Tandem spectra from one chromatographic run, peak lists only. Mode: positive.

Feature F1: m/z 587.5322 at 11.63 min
strong (>30%): 530.3758 474.3141 418.2521
medium (5-30%): 531.3780 475.3157 419.2556 363.1956 362.1894 306.1293
weak (<5%): 476.3176

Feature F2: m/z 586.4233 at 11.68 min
strong (>30%): 530.3753 475.3140 474.3125 418.2513
medium (5-30%): 531.3767 476.3179 419.2558 362.1900 306.1288
weak (<5%): 363.1942 324.2141 282.1600

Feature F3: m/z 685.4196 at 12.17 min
strong (>30%): 553.3348 497.2679 496.2679 495.2619 440.2138

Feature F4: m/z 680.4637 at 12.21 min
strong (>30%): 607.3923 552.3315 551.3285 496.2686 495.2668 439.2036
medium (5-30%): 664.4575 663.4539 609.3964 608.3970 553.3372 440.2069 383.1419
weak (<5%): 497.2722 384.1501 327.0837

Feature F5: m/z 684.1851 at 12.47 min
strong (>30%): 429.0882 359.0303 355.0709 341.0190 239.1001 225.0494 221.0898
medium (5-30%): 430.0893 400.9836 361.0270 360.0311 356.0736 343.0126 342.0186 299.0644 285.0127 281.0558 267.0041 207.0382 167.0638 149.0541 147.0746

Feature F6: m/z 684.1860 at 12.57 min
strong (>30%): 429.0898 359.0319 355.0711 341.0205 225.0500
medium (5-30%): 430.0919 400.9839 361.0286 360.0330 356.0730 343.0157 342.0210 299.0650 285.0141 281.0556 267.0047 239.1016 221.0914 207.0395 167.0632 149.0540 147.0752

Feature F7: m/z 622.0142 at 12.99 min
strong (>30%): 558.0175 540.0063 477.9897
medium (5-30%): 475.9917 415.9791 413.9760 393.9730 289.9511

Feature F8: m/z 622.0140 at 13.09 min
strong (>30%): 558.0178 540.0037 477.9902 393.9732
medium (5-30%): 475.9957 455.9870 413.9761 351.9642 349.9615 331.9583 267.9488

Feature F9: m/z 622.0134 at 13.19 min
strong (>30%): 558.0167 540.0067 477.9866 393.9728
medium (5-30%): 541.0057 478.9811 475.9977 457.9826 455.9865 415.9746 413.9794 353.9583 352.9455 351.9682 331.9587 311.9541 291.9429 290.9301 289.9490 287.9509 267.9432 245.9400

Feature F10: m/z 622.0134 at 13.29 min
strong (>30%): 540.0039 477.9870
medium (5-30%): 558.0165 541.0031 475.9922 457.9826 455.9922 415.9760 413.9802 393.9727 373.9642 353.9628 351.9658 331.9574 329.9652 290.9328 289.9511 287.9510 269.9465 247.9389 204.9783 186.9719

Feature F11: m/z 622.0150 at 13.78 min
strong (>30%): 558.0155 540.0059 477.9902
medium (5-30%): 541.0068 478.9865 475.9944 457.9800 455.9895 415.9738 413.9751 393.9724 373.9672 351.9680 333.9496 331.9581 329.9596 311.9567 290.9337 289.9486 287.9527 269.9437 126.0015

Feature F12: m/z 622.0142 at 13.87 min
strong (>30%): 540.0052 477.9877
medium (5-30%): 558.0156 541.0089 475.9931 455.9882 415.9733 413.9774 393.9724 373.9637 351.9649 333.9567 331.9578 311.9547 291.9420 290.9318 289.9492 287.9539 269.9454 247.9419 245.9447 227.9310

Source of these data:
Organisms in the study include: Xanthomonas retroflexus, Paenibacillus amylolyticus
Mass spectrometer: microTOF LC
Preparation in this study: Agar plugs extracted with methanol, butanol and ethyl acetate, pooled, dried and redissolved in 20% methanol. Kinetex C18 column, water/acetonitrile with formic acid gradient, micrOTOF-Q II, positive ESI, data-dependent MS/MS.
Extract: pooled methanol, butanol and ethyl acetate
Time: 48 h
Medium: 50% tryptic soy agar
Dataset: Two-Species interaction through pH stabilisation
